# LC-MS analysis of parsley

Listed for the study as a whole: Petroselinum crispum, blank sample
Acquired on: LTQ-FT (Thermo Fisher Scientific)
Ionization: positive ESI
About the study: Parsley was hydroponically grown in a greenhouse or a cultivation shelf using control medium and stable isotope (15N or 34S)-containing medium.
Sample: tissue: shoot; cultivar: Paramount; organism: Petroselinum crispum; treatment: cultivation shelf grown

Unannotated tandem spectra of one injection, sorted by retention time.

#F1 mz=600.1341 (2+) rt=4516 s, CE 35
457.085:100  457.748:4  477.183:2

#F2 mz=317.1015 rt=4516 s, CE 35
233.035:100  231.022:9  232.026:8

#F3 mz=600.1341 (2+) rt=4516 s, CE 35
457.261:100  477.064:3

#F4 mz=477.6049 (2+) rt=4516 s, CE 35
457.205:100  334.008:87  459.214:72  334.961:52  426.411:26  325.284:20  466.536:18  383.300:18  287.187:17  275.029:17

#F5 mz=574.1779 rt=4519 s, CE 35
287.111:100  203.000:28  288.154:15  371.125:9  489.159:6  555.224:6  269.101:5  203.990:3  372.240:2  556.178:2

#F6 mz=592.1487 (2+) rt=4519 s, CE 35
449.301:100  458.474:18  457.590:6  469.418:6  459.479:4  287.145:2  460.229:2

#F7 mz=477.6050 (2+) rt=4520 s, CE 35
457.168:100  334.246:28  335.314:16  459.412:16  669.210:15  460.413:7  287.156:6  292.095:6  383.168:5  466.253:5

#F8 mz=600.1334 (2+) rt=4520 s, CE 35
457.295:100  477.452:3

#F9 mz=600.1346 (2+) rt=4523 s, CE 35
457.278:100  477.316:3

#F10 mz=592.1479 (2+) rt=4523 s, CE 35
449.338:100  457.795:14  458.676:10  469.466:8  287.128:3  459.576:2

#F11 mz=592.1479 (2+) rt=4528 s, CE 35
449.306:100  458.703:17  457.661:9  469.419:4  460.127:3  306.196:2

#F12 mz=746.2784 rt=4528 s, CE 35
728.487:100  698.837:88  573.491:88  612.677:70  727.603:65  584.205:59  681.589:58  406.413:58  602.636:58  667.209:54

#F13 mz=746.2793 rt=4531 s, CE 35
728.535:100  727.548:60  520.418:39  660.303:31  732.479:29  429.158:25  541.606:25  714.391:24  317.221:24  443.430:23

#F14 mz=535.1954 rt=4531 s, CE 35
491.167:100  489.060:70  372.968:68  476.282:47  177.037:31  520.163:31  162.974:28  517.347:27  516.461:23  391.356:19

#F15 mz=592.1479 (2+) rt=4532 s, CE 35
449.371:100  457.988:14  458.860:8  450.242:6  459.614:5  469.357:5  460.722:3  287.123:2

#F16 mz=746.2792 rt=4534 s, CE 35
547.393:100  728.558:96  599.409:66  453.358:59  603.623:58  629.593:56  727.453:51  566.241:47  700.054:41  575.556:41

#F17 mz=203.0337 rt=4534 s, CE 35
159.051:100  146.944:44  175.018:30  131.055:16

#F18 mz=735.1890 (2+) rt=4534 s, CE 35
717.521:100  591.995:98  716.569:86  541.274:76  453.312:72  600.476:58  425.400:54  523.449:43  691.292:42  673.636:35

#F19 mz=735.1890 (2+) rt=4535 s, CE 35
592.225:100  717.637:7  551.466:2

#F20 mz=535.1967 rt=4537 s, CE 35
373.083:100  491.216:46  177.117:46  163.032:43  476.240:43  517.335:37  489.143:33  392.002:27  341.241:24  520.203:16

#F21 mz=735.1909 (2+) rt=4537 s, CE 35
716.521:100  592.291:72  717.683:58  523.360:39  541.066:29  546.403:26  425.260:23  691.714:23  609.587:21  649.522:21

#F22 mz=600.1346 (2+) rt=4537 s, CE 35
457.091:100  507.384:5  477.144:4  457.774:4

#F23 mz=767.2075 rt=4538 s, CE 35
573.159:100  723.281:12  748.441:8  411.157:7  749.246:4  582.936:2

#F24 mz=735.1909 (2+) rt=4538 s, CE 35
592.163:100  717.490:5  600.990:2  453.321:2  541.125:2  691.345:2

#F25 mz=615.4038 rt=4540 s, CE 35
523.456:100  597.470:74  579.529:16  221.167:14  509.439:12  472.360:11  429.423:8  471.681:8  557.450:7  505.514:7

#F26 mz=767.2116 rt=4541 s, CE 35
573.141:100  723.068:16  749.448:6  411.252:5  748.402:4

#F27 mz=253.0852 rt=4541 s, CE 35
150.999:100  235.097:20  225.105:14  238.142:13  197.157:10  152.033:9  128.919:5  239.262:5  179.122:4  171.006:4

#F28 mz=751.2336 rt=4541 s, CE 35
557.195:100  707.378:30  395.251:4

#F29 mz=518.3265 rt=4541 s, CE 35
184.042:100  500.358:71  486.326:3  324.229:2  177.041:2

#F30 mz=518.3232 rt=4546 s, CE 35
184.018:100  500.456:72

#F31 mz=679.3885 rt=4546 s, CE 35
385.119:100  535.468:82  506.435:77  507.321:64  661.488:62  660.413:48  517.183:29  536.153:23  457.113:23  647.467:22

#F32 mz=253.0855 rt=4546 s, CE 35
150.965:100  235.227:21  238.029:15  151.999:10  217.071:9  167.096:9  128.992:7  225.031:6  211.235:5  194.167:5

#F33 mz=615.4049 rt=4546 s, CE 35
523.434:100  597.379:71  579.506:13  505.506:13  221.143:12  389.369:11  509.492:9  557.391:7  457.401:7  287.236:5

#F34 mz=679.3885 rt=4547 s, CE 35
385.285:100  662.440:70  535.423:37  506.082:24  366.851:23  414.828:22  661.621:19  619.491:17  536.553:16  635.979:13

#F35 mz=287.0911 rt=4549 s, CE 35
202.994:100  202.179:5  200.977:2

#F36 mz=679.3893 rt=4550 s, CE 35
535.446:100  385.139:76  660.791:52  506.530:50  507.507:42  633.395:38  661.674:38  461.406:33  505.515:32  619.439:31

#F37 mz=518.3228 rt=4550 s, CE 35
184.012:100  500.400:64

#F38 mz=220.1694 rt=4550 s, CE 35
121.981:100  104.967:25

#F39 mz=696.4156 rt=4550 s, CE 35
678.749:100  677.888:71  604.050:35  652.496:30  490.514:29  309.334:29  660.945:28  335.183:24  632.738:23  597.673:21

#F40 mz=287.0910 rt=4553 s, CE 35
202.988:100  202.182:5  200.987:3

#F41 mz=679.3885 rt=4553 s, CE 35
535.609:100  660.842:77  661.587:57  506.504:52  414.395:34  413.309:32  340.268:32  369.148:25  385.212:24  505.578:24

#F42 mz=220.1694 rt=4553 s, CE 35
122.017:100  104.991:25

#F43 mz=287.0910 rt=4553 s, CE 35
202.992:100  204.011:27  201.006:3

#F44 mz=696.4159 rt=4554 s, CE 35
677.819:100  664.521:48  540.680:47  678.486:41  340.129:28  553.046:28  322.374:26  679.375:25  651.011:23  655.843:22

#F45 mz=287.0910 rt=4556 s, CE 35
203.012:100  201.008:3

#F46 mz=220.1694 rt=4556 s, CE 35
121.984:100  104.970:24

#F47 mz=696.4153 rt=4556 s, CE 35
678.392:100  664.383:24  400.196:21  337.204:20  481.282:18  572.651:17  659.288:16  632.700:15  316.036:15  324.094:14

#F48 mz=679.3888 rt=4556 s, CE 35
385.387:100  662.353:77  661.693:56  634.224:37  537.083:34  620.561:31  662.996:31  215.908:29  510.312:25  365.338:23

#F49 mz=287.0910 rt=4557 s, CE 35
203.030:100  203.982:49  201.029:3

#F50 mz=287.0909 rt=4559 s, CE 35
203.064:100  204.014:20  202.248:7  200.995:3

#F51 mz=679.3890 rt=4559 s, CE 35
661.651:100  662.517:49  635.840:34  481.096:27  586.977:23  472.411:22  620.586:21  431.414:20  589.758:19  562.886:18

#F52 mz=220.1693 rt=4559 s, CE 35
121.997:100  123.014:62  105.001:26  106.001:14

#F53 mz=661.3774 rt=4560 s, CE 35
481.343:100  445.425:84  463.453:81  337.404:72  353.410:33  643.475:25  371.389:22  389.410:18  499.380:15  607.631:13

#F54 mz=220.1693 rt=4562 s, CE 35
122.007:100  123.023:44  104.988:26  106.079:11

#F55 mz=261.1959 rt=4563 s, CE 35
243.197:100  217.010:29  233.051:22  215.143:20  121.075:16  158.982:14  219.058:13  161.049:10  189.079:9  175.042:9

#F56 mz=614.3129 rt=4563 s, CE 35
595.503:100  596.497:55  431.270:24  307.281:19  591.736:16  581.647:16  569.673:15  587.716:15  353.265:14  413.278:13

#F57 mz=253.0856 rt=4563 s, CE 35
151.058:100  235.167:30  238.058:24  225.176:11  152.076:10  128.993:8  197.127:8  184.984:6  102.936:3  226.070:3

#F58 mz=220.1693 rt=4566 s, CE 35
121.977:100  123.001:41  104.962:25  106.086:10

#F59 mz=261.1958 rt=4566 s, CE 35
243.226:100  205.128:24  217.023:22  219.204:20  215.078:19  233.079:17  147.108:16  163.090:14  189.193:14  121.091:14

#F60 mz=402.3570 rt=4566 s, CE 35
283.256:100

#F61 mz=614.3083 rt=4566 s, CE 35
595.492:100  581.397:63  596.389:53  303.240:27  568.419:26  583.373:26  417.296:26  556.329:21  276.103:20  578.310:20

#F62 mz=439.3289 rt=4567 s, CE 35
220.138:100  421.321:3

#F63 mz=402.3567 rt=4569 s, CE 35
283.285:100

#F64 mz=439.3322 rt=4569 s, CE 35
220.121:100  421.366:3

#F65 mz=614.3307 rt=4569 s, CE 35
596.403:100  595.456:74  451.298:24  582.357:23  583.447:19  553.320:19  402.160:19  584.331:19  468.333:17  557.386:17

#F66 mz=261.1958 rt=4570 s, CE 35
220.858:100  244.193:100  253.199:47  234.158:36  218.009:25  216.047:21  202.055:20  201.058:15  242.157:13  231.989:12

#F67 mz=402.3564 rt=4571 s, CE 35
283.287:100

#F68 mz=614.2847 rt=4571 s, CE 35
595.356:100  596.470:45  395.064:31  521.053:29  425.359:27  407.372:25  583.446:23  557.397:21  353.229:20  567.408:20

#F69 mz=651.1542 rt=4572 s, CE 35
271.131:100  519.111:65  565.182:5  633.297:5  433.144:4  632.320:4  475.263:3  403.217:2

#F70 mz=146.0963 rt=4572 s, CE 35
104.992:100  117.999:30  101.949:8  115.998:5  117.053:3  99.992:3  71.947:2  89.123:2

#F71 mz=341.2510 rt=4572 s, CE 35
323.228:100  247.287:6  135.028:5  121.066:3  305.332:3  146.976:2  231.220:2  149.123:2  217.139:2

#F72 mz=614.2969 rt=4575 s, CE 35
595.455:100  596.404:94  526.436:31  531.379:28  553.137:24  195.096:23  567.457:22  566.370:22  471.836:22  471.104:20

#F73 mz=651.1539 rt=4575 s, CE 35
271.078:100  519.244:63  565.210:8  433.198:5  632.521:5  475.104:4  633.467:3  604.519:3

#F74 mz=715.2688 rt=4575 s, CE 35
696.771:100  645.534:66  697.553:66  631.435:61  575.444:50  660.658:41  669.726:39  655.338:33  643.268:32  601.610:32

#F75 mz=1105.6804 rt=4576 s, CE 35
925.259:100  940.010:67  907.813:62  993.974:62  911.605:60  1081.457:46  976.082:45  1087.330:34  958.547:26  796.914:15

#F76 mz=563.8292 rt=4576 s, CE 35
545.351:100  546.136:38  546.763:13  479.366:12  480.462:12  423.901:11  410.049:10  453.846:10  420.785:10  517.809:10

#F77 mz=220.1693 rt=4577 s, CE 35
122.015:100  104.997:24

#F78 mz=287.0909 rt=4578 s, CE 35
202.989:100  202.178:6  201.033:3

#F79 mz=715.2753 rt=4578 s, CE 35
697.430:100  696.626:93  705.403:73  563.499:67  478.967:53  615.223:45  685.704:44  647.510:40  250.222:35  411.409:33

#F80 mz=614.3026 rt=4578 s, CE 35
596.278:100  595.365:95  415.330:49  582.189:44  395.387:42  570.380:30  605.332:25  593.908:24  397.041:24  425.296:24

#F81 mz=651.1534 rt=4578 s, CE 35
271.093:100  519.186:57  433.140:7  565.204:5  632.816:5  475.291:5  403.134:2

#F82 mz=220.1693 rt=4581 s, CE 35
122.006:100  104.973:26

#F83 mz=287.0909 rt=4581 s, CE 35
202.993:100  201.992:4  200.981:3

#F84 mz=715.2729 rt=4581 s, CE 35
696.580:100  697.550:60  669.597:37  415.105:34  668.934:26  656.394:25  563.448:24  558.159:24  297.343:23  601.442:20

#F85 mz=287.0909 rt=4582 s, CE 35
203.013:100  204.002:56  202.063:7  200.967:3

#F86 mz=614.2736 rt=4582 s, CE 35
596.447:100  595.323:93  478.391:36  525.454:30  395.381:30  553.456:27  503.963:25  407.107:25  323.271:23  582.250:20

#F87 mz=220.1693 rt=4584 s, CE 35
121.995:100  104.988:27

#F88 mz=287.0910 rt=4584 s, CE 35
203.029:100  202.115:5  201.014:2

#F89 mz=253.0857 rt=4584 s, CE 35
151.002:100  235.136:23  225.124:17  237.967:14  128.962:12  151.965:10  197.103:9  167.147:5  234.064:4  211.105:4

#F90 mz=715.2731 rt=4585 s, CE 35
697.555:100  463.124:73  669.277:32  417.240:24  586.246:22  497.367:19  698.669:19  468.417:18  534.732:18  581.411:18

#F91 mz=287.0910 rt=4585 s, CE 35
202.982:100  204.010:17  201.051:2

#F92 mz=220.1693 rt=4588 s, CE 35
121.989:100  123.008:71  104.985:27  106.001:19

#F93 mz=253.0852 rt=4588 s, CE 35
150.948:100  235.224:30  225.062:18  129.045:14  238.078:13  152.088:9  197.150:8  167.073:7  206.984:7  175.026:6

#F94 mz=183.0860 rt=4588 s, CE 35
165.039:100  147.043:58  128.916:12  141.895:11  111.057:3  123.020:3  69.012:3  99.034:3

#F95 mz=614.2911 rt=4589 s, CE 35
595.287:100  596.242:73  582.480:36  596.897:35  581.380:23  324.397:20  412.783:20  491.485:19  467.486:18  479.266:16

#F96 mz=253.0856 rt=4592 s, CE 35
151.023:100  235.072:27  238.172:24  225.277:17  174.828:16  176.975:10  197.163:10  129.012:9  211.141:7  151.967:7

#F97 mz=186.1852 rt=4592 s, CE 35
116.000:100  88.057:12  71.042:5  74.015:3

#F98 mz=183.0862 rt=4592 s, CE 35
164.968:100  146.961:58  141.855:13  128.992:12  68.998:4  99.007:3  111.045:3  123.011:3  155.066:3

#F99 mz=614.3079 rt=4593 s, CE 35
595.570:100  596.417:47  583.622:23  498.112:20  553.619:19  536.146:18  309.216:17  537.429:16  243.112:15  597.318:15

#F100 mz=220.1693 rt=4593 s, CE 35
121.987:100  122.999:54  105.022:25  106.051:13
